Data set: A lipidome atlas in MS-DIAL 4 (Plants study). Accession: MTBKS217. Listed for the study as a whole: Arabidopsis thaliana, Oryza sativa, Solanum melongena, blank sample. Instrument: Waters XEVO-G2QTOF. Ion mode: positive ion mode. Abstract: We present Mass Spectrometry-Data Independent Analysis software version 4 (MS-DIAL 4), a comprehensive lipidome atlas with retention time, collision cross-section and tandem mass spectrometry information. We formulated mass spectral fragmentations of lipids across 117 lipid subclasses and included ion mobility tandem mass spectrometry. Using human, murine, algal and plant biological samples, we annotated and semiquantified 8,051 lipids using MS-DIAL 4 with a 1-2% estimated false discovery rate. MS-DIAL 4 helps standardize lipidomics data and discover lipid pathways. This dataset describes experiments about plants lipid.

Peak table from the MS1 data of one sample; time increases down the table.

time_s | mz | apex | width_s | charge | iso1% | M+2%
604 | 964.828 | 8.8e2 | 8 | - | - | -
604 | 808.786 | 8.4e2 | 7 | 1 | 75 | 45
604 | 1013.919 | 6.6e2 | 8 | 1 | 81 | -
605 | 702.706 | 1.6e3 | 5 | 1 | 71 | -
605 | 704.725 | 1.2e3 | 7 | - | - | -
605 | 859.817 | 4.7e2 | 6 | - | - | -
605 | 1014.890 | 4.2e2 | 5 | - | - | -
605 | 873.856 | 3.3e2 | 8 | - | - | -
606 | 872.832 | 1.0e3 | 8 | 1 | 79 | -
606 | 449.330 | 6.3e2 | 11 | - | - | -
606 | 398.396 | 5.5e2 | 11 | - | - | -
606 | 764.521 | 5.4e2 | 8 | - | - | -
606 | 1500.410 | 3.8e2 | 4 | - | - | -
606 | 688.494 | 3.6e2 | 20 | - | - | -
607 | 848.820 | 7.1e2 | 3 | - | - | -
607 | 754.745 | 1.1e3 | 5 | 1 | 63 | -
607 | 251.187 | 1.0e3 | 28 | - | - | -
607 | 1001.930 | 6.8e2 | 4 | - | - | -
607 | 884.830 | 3.9e2 | 5 | - | - | -
607 | 118.089 | 3.0e2 | 27 | - | - | -
607 | 329.003 | 2.8e2 | 6 | - | - | -
608 | 392.287 | 1.9e3 | 44 | - | - | -
608 | 151.098 | 7.3e2 | 33 | - | - | -
608 | 913.869 | 5.6e2 | 4 | 1 | 86 | -
608 | 937.846 | 4.6e2 | 2 | - | - | -
608 | 338.343 | 4.6e2 | 4 | - | - | -
608 | 182.194 | 3.9e2 | 5 | - | - | -
608 | 1054.919 | 3.1e2 | 4 | - | - | -
608 | 949.880 | 2.7e2 | 5 | - | - | -
608 | 673.678 | 6.6e2 | 5 | - | - | -
608 | 731.739 | 6.5e2 | 7 | - | - | -
608 | 692.739 | 6.1e2 | 5 | - | - | -
609 | 536.437 | 1.2e3 | 30 | - | - | -
609 | 419.312 | 5.1e2 | 5 | - | - | -
609 | 996.865 | 4.5e2 | 5 | - | - | -
609 | 413.269 | 4.1e2 | 17 | - | - | -
609 | 782.571 | 2.9e2 | 11 | - | - | -
610 | 873.819 | 8.3e2 | 15 | - | - | -
610 | 798.780 | 6.2e2 | 5 | - | - | -
610 | 710.478 | 4.3e2 | 6 | - | - | -
610 | 171.141 | 4.3e2 | 11 | - | - | -
610 | 673.696 | 3.4e2 | 4 | - | - | -
610 | 428.379 | 3.2e2 | 8 | - | - | -
611 | 822.799 | 1.2e3 | 4 | - | - | -
611 | 545.507 | 9.8e2 | 7 | - | - | -
611 | 732.731 | 8.7e2 | 5 | - | - | -
611 | 142.122 | 6.7e2 | 4 | - | - | -
611 | 546.496 | 4.3e2 | 5 | - | - | -
611 | 156.139 | 3.5e2 | 5 | - | - | -
611 | 989.892 | 2.9e2 | 9 | - | - | -
611 | 171.150 | 8.8e2 | 18 | - | - | -
611 | 228.194 | 6.6e2 | 19 | - | - | -
611 | 1042.865 | 5.9e2 | 5 | - | - | -
611 | 976.961 | 5.1e2 | 9 | - | - | -
611 | 1002.927 | 3.5e2 | 5 | - | - | -
611 | 1051.931 | 3.1e2 | 7 | - | - | -
611 | 1052.917 | 3.1e2 | 5 | - | - | -
612 | 892.785 | 6.2e2 | 5 | - | - | -
612 | 987.917 | 6.0e2 | 7 | - | - | -
612 | 915.879 | 5.6e2 | 6 | - | - | -
612 | 824.798 | 5.4e2 | 3 | - | - | -
612 | 139.041 | 3.8e2 | 8 | - | - | -
612 | 619.614 | 3.7e2 | 6 | - | - | -
612 | 949.849 | 3.5e2 | 5 | - | - | -
612 | 939.871 | 3.2e2 | 5 | - | - | -
612 | 900.870 | 3.0e2 | 8 | - | - | -
612 | 1052.964 | 5.3e2 | 3 | - | - | -
612 | 907.756 | 4.1e2 | 4 | - | - | -
612 | 1053.901 | 3.1e2 | 18 | - | - | -
613 | 951.860 | 2.2e3 | 6 | 1 | 63 | 19
613 | 1001.708 | 1.1e3 | 7 | - | - | -
613 | 950.862 | 1.1e3 | 5 | - | - | -
613 | 1025.925 | 1.0e3 | 9 | - | - | -
613 | 999.695 | 8.0e2 | 6 | 1 | 76 | -
613 | 957.872 | 4.9e2 | 7 | - | - | -
613 | 195.123 | 4.5e2 | 5 | - | - | -
613 | 756.568 | 4.0e2 | 7 | - | - | -
614 | 198.156 | 1.1e3 | 5 | - | - | -
614 | 989.835 | 5.2e2 | 6 | - | - | -
614 | 924.851 | 5.1e2 | 6 | - | - | -
614 | 975.894 | 4.3e2 | 13 | - | - | -
614 | 1003.907 | 3.1e2 | 6 | - | - | -
614 | 974.879 | 3.1e2 | 7 | - | - | -
615 | 1027.934 | 7.3e2 | 6 | - | - | -
615 | 338.338 | 4.7e2 | 11 | - | - | -
615 | 193.143 | 3.7e2 | 7 | - | - | -
615 | 712.483 | 2.9e2 | 5 | - | - | -
616 | 947.866 | 7.0e2 | 4 | - | - | -
616 | 758.560 | 5.2e2 | 8 | - | - | -
616 | 919.857 | 4.9e2 | 4 | - | - | -
616 | 371.321 | 3.8e2 | 9 | - | - | -
616 | 871.580 | 2.0e3 | 14 | - | - | -
616 | 764.532 | 8.7e2 | 3 | - | - | -
616 | 765.530 | 6.9e2 | 6 | - | - | -
616 | 937.702 | 6.9e2 | 5 | - | - | -
616 | 946.865 | 6.3e2 | 12 | - | - | -
616 | 780.547 | 5.5e2 | 4 | - | - | -
616 | 756.549 | 5.4e2 | 4 | - | - | -
616 | 744.753 | 4.7e2 | 5 | - | - | -
616 | 414.437 | 3.0e2 | 3 | - | - | -
616 | 999.932 | 3.0e2 | 7 | - | - | -
617 | 853.763 | 1.6e3 | 6 | 1 | 46 | -
617 | 551.554 | 1.0e3 | 5 | - | - | -
617 | 874.830 | 5.6e2 | 9 | - | - | -
617 | 904.829 | 3.6e2 | 6 | - | - | -
617 | 449.329 | 3.3e2 | 14 | - | - | -
617 | 156.112 | 3.0e2 | 11 | - | - | -
618 | 876.846 | 1.1e3 | 8 | 1 | 61 | -
618 | 939.694 | 1.0e3 | 8 | 1 | 48 | -
618 | 862.840 | 7.1e2 | 7 | - | - | -
618 | 552.554 | 5.9e2 | 5 | - | - | -
619 | 936.871 | 9.7e2 | 13 | 1 | 76 | -
619 | 714.500 | 9.5e2 | 8 | - | - | -
619 | 963.896 | 9.3e2 | 11 | 1 | 75 | -
619 | 973.901 | 6.7e2 | 8 | - | - | -
619 | 849.671 | 6.0e2 | 4 | - | - | -
619 | 938.696 | 5.6e2 | 8 | - | - | -
619 | 1028.013 | 4.5e2 | 8 | - | - | -
619 | 908.850 | 4.4e2 | 7 | - | - | -
619 | 1003.888 | 3.9e2 | 6 | - | - | -
619 | 1026.991 | 3.3e2 | 11 | - | - | -
620 | 1093.971 | 7.0e2 | 5 | - | - | -
620 | 975.719 | 6.3e2 | 4 | - | - | -
620 | 930.855 | 4.4e2 | 11 | - | - | -
621 | 1066.754 | 2.2e3 | 7 | 1 | 103 | 105
621 | 1067.779 | 1.9e3 | 8 | - | - | -
621 | 717.728 | 1.4e3 | 9 | - | - | -
621 | 1047.943 | 9.6e2 | 6 | - | - | -
621 | 1046.924 | 8.3e2 | 4 | - | - | -
621 | 891.790 | 7.7e2 | 6 | - | - | -
621 | 992.883 | 7.7e2 | 10 | - | - | -
621 | 1005.900 | 7.1e2 | 7 | - | - | -
621 | 998.814 | 5.8e2 | 7 | - | - | -
621 | 681.634 | 5.5e2 | 8 | - | - | -
621 | 682.631 | 5.5e2 | 6 | - | - | -
621 | 950.847 | 4.4e2 | 9 | - | - | -
621 | 207.154 | 2.9e2 | 9 | - | - | -
622 | 981.824 | 2.2e3 | 8 | - | - | -
622 | 927.862 | 2.2e3 | 6 | - | - | -
622 | 928.871 | 2.1e3 | 7 | - | - | -
622 | 836.820 | 2.0e3 | 8 | - | - | -
622 | 837.813 | 1.1e3 | 7 | - | - | -
622 | 978.718 | 7.0e2 | 7 | - | - | -
622 | 1050.924 | 6.9e2 | 8 | 1 | 60 | 32
622 | 1047.911 | 6.3e2 | 6 | - | - | -
622 | 1048.896 | 5.1e2 | 9 | 1 | 75 | -
624 | 1004.927 | 1.8e3 | 9 | - | - | -
624 | 427.377 | 1.7e3 | 19 | - | - | -
624 | 990.910 | 1.0e3 | 10 | 1 | 69 | -
624 | 977.697 | 9.2e2 | 8 | - | - | -
624 | 1016.897 | 9.1e2 | 10 | - | - | -
624 | 450.350 | 6.1e2 | 8 | - | - | -
624 | 929.886 | 4.9e2 | 7 | - | - | -
625 | 954.877 | 1.9e3 | 7 | 1 | 41 | -
625 | 953.880 | 1.8e3 | 7 | - | - | -
625 | 1003.728 | 8.7e2 | 5 | - | - | -
625 | 997.820 | 7.7e2 | 10 | - | - | -
625 | 199.170 | 6.8e2 | 11 | - | - | -
625 | 742.731 | 5.0e2 | 5 | - | - | -
626 | 953.868 | 1.2e3 | 5 | - | - | -
626 | 1001.919 | 1.2e3 | 5 | 1 | 91 | -
626 | 449.348 | 6.6e2 | 11 | - | - | -
626 | 338.338 | 6.4e2 | 5 | - | - | -
626 | 915.847 | 4.4e2 | 8 | - | - | -
626 | 1575.427 | 3.6e2 | 2 | - | - | -
626 | 966.876 | 6.9e2 | 5 | - | - | -
626 | 1001.722 | 6.2e2 | 1 | - | - | -
626 | 1003.939 | 4.9e2 | 3 | - | - | -
626 | 887.815 | 1.4e3 | 1 | - | - | -
626 | 1010.897 | 6.3e2 | 6 | - | - | -
626 | 966.858 | 5.6e2 | 9 | - | - | -
626 | 712.492 | 4.4e2 | 11 | - | - | -
626 | 875.836 | 4.1e2 | 2 | - | - | -
626 | 993.866 | 3.1e2 | 4 | - | - | -
626 | 1057.955 | 2.9e2 | 5 | - | - | -
627 | 1014.927 | 2.0e3 | 9 | 1 | 68 | -
627 | 371.315 | 6.6e2 | 6 | - | - | -
627 | 999.909 | 5.3e2 | 4 | - | - | -
627 | 139.044 | 3.7e2 | 4 | - | - | -
627 | 293.189 | 3.6e2 | 2 | - | - | -
627 | 1014.914 | 1.9e3 | 4 | 1 | 69 | -
627 | 812.825 | 8.6e2 | 2 | - | - | -
627 | 125.109 | 6.4e2 | 1 | - | - | -
627 | 450.359 | 6.1e2 | 4 | - | - | -
627 | 824.818 | 5.9e2 | 4 | 1 | 59 | -
627 | 1019.896 | 5.9e2 | 1 | - | - | -
627 | 1030.953 | 5.3e2 | 4 | - | - | -
627 | 199.172 | 4.9e2 | 2 | - | - | -
627 | 991.884 | 4.9e2 | 5 | - | - | -
627 | 955.889 | 3.5e2 | 1 | - | - | -
627 | 784.787 | 1.6e3 | 7 | - | - | -
627 | 989.904 | 1.4e3 | 9 | - | - | -
627 | 704.726 | 1.3e3 | 2 | 1 | 43 | -
627 | 938.868 | 2.3e3 | 5 | 1 | 66 | -
627 | 851.839 | 4.9e2 | 3 | - | - | -
627 | 1000.917 | 3.2e2 | 2 | - | - | -
628 | 537.440 | 5.5e2 | 2 | - | - | -
628 | 954.894 | 4.9e2 | 2 | - | - | -
628 | 975.897 | 4.5e2 | 2 | - | - | -
628 | 826.805 | 4.3e2 | 3 | - | - | -
